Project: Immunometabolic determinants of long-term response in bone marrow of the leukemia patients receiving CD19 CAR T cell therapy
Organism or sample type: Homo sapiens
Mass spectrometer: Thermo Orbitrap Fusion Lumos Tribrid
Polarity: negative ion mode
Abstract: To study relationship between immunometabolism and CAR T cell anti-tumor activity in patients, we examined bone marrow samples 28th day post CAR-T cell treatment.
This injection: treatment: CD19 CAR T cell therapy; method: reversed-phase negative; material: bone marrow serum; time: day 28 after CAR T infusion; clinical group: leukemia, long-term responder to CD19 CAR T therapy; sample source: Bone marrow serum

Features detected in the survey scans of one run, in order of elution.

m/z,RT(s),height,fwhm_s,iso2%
345.1556,439,1.7e5,4,-
349.2022,440,4.0e5,3,-
254.9945,442,9.2e5,4,-
316.9650,442,4.6e5,4,-
340.9453,442,2.9e5,3,-
527.2864,442,2.4e5,2,-
244.9657,442,2.0e5,4,-
260.9884,442,1.9e5,3,-
269.1507,442,1.7e5,3,-
539.2501,443,5.1e5,2,-
494.1935,443,3.8e5,3,-
729.2801,443,2.1e5,2,-
609.2534,444,3.3e5,2,-
547.2762,444,1.7e5,3,-
207.0121,444,4.5e5,4,-
187.0976,445,1.7e5,68,-
227.0926,445,4.0e5,3,-
433.1143,445,3.9e5,2,-
259.1186,445,1.6e5,9,-
349.2021,447,1.7e5,3,-
427.1611,448,2.0e5,2,-
273.0074,448,2.7e5,3,-
151.0764,449,3.6e5,3,-
445.2083,449,3.6e5,3,-
369.1189,449,2.0e5,3,-
243.1238,449,2.0e5,3,-
138.0197,450,4.8e5,12,-
199.0976,450,1.9e5,8,-
214.1448,450,4.7e5,2,-
615.1031,450,4.6e5,5,-
431.2290,450,2.2e5,3,-
527.2862,450,2.1e5,3,-
543.2811,451,2.3e5,2,-
245.1394,451,1.7e5,3,-
509.2391,451,5.0e5,3,-
283.0281,451,3.0e5,3,-
329.1906,453,3.2e5,2,-
137.0244,453,9.5e5,3,-
145.0870,453,1.6e5,5,-
464.3019,454,8.1e5,2,-
541.2656,454,4.9e5,3,-
226.9949,456,6.7e5,33,-
525.2342,456,5.9e5,3,-
225.8974,456,2.8e5,39,-
331.1299,456,2.1e5,2,-
162.9988,456,3.3e5,45,-
313.1196,457,5.0e5,3,-
168.9894,457,3.9e5,28,-
257.1394,458,3.2e5,12,-
273.1343,458,2.0e5,21,-
221.8425,459,1.8e5,11,-
206.9885,459,4.7e5,13,-
196.9844,459,2.2e5,19,-
494.1935,460,3.3e5,2,-
171.1027,460,2.8e5,6,-
445.1906,460,1.9e5,3,-
211.0000,460,5.6e5,19,-
387.1847,460,4.9e5,4,-
129.9364,460,1.8e5,17,-
219.8455,461,2.4e5,11,-
229.8743,461,2.3e5,19,-
230.9559,461,1.7e5,27,-
239.0924,461,1.6e5,3,-
511.2548,462,2.7e5,2,-
223.0954,462,2.7e5,3,-
285.9085,462,1.9e5,41,-
160.8421,462,1.8e5,11,-
162.8392,462,1.6e5,11,-
539.2499,462,6.0e5,2,-
622.3241,462,3.3e5,2,-
213.1132,465,6.2e5,3,-
193.0094,465,2.1e5,19,-
481.2444,465,1.0e6,3,-
159.1027,465,6.4e5,3,-
304.0074,465,1.9e5,3,-
610.3605,465,1.8e5,4,-
640.3344,466,7.5e5,3,-
350.0129,466,3.9e5,3,-
397.1788,467,8.6e5,3,-
646.3215,467,5.1e5,2,-
600.2855,468,2.7e5,3,-
511.2547,468,2.4e5,2,-
629.3550,468,2.2e5,2,-
241.0105,469,8.9e5,37,-
405.1921,469,6.9e5,2,-
329.1760,469,6.6e5,3,-
215.0019,469,6.4e5,4,-
255.0261,469,4.2e5,60,-
223.0199,469,3.2e5,39,-
464.3019,469,2.7e5,3,-
135.0063,469,1.7e5,26,-
173.0031,469,2.1e5,36,-
203.1108,470,1.9e5,35,-
213.1132,471,2.8e5,4,-
228.1605,472,9.1e5,2,-
383.1533,472,3.9e5,4,-
169.1234,472,1.8e5,2,-
317.1031,472,2.7e5,3,-
646.3216,472,2.4e5,2,-
389.0911,472,2.2e5,3,-
479.2289,473,2.0e5,3,-
253.1346,474,1.1e6,2,-
297.1245,474,2.9e5,2,-
259.1550,475,2.3e5,10,-
511.2549,475,4.8e5,3,-
488.1927,475,3.4e5,2,-
505.2656,475,2.3e5,2,-
232.9948,475,2.0e5,3,-
345.1344,476,1.2e6,3,-
229.0176,476,7.6e5,4,-
257.0052,476,4.7e5,33,-
225.1133,476,4.5e5,2,-
243.0066,476,3.0e5,15,-
119.0502,476,2.7e5,4,-
200.9980,476,2.6e5,37,-
247.1371,476,2.0e5,34,-
476.1829,477,6.0e5,3,-
415.1977,478,7.4e5,3,-
271.0209,478,2.9e5,37,-
211.0975,478,7.6e5,4,-
605.2951,478,4.3e5,2,-
261.1526,478,2.5e5,40,-
167.1078,478,2.5e5,6,-
360.9940,479,2.1e5,8,-
493.2445,479,3.8e5,2,-
505.2080,479,2.7e5,2,-
129.9363,479,1.7e5,8,-
219.8455,479,1.7e5,7,-
253.1346,480,8.6e5,2,-
455.1563,480,5.7e5,5,-
231.0065,480,5.0e5,9,-
333.2073,480,4.5e5,2,-
237.0356,480,1.7e5,24,-
313.1196,481,6.4e5,2,-
176.9979,481,5.1e5,16,-
208.9843,481,5.1e5,11,-
216.9927,481,2.1e5,24,-
235.0198,481,1.7e5,55,-
242.9969,482,2.2e5,9,-
299.0925,482,1.8e5,2,-
215.1288,483,1.2e6,3,-
413.1643,483,4.4e5,4,-
594.3653,483,3.1e5,2,-
640.3709,483,2.2e5,2,-
217.0176,484,6.6e5,5,-
515.2862,484,6.3e5,2,-
567.3181,484,2.1e5,2,-
171.1391,486,3.7e5,2,-
606.3291,486,1.0e6,3,-
273.0437,487,3.7e5,3,-
313.1196,487,8.5e5,3,-
417.2135,487,1.8e5,7,-
159.1027,488,2.7e5,6,-
217.1265,488,1.8e5,39,-
565.3018,489,1.1e6,3,-
345.0377,489,2.0e5,58,-
271.1550,490,2.1e5,2,-
429.2133,490,2.3e5,3,-
583.3126,491,3.3e5,2,-
205.0093,491,4.7e5,25,-
373.1656,491,4.3e5,2,-
323.0725,491,3.7e5,2,-
269.0417,491,1.7e5,38,-
467.2653,492,1.9e5,4,-
225.1497,493,6.3e5,3,-
331.1764,493,3.4e5,3,-
478.1985,493,4.0e5,2,-
451.1411,493,2.1e5,3,-
201.0227,493,1.6e5,3,-
641.3550,494,5.5e5,2,-
589.2997,494,4.1e5,4,-
285.1707,494,1.6e5,7,-
627.3755,495,6.2e5,3,-
313.1195,495,4.8e5,3,-
329.2335,495,3.6e5,3,-
227.1289,496,7.4e5,3,-
224.0619,496,6.3e5,38,-
190.9935,496,3.1e5,71,-
145.0082,496,2.2e5,5,-
513.2706,496,7.6e5,5,-
191.0131,496,2.0e5,34,-
209.0036,497,5.0e5,57,-
274.9952,497,7.8e5,70,-
244.9854,497,6.3e5,31,-
294.9829,497,2.0e5,7,-
195.0072,497,1.9e5,27,-
236.9983,497,1.8e5,21,-
180.9895,498,7.7e5,32,-
185.0031,498,3.4e5,28,-
116.9957,498,4.1e5,64,-
377.0439,498,2.3e5,38,-
409.0507,498,1.9e5,36,-
506.2655,499,1.0e6,3,-
584.2822,499,8.8e5,3,-
578.2650,499,6.6e5,3,-
484.2836,499,5.5e5,2,-
641.3551,499,4.6e5,3,-
508.2629,499,3.5e5,2,-
132.9907,499,2.0e5,83,-
223.0000,500,1.0e6,27,-
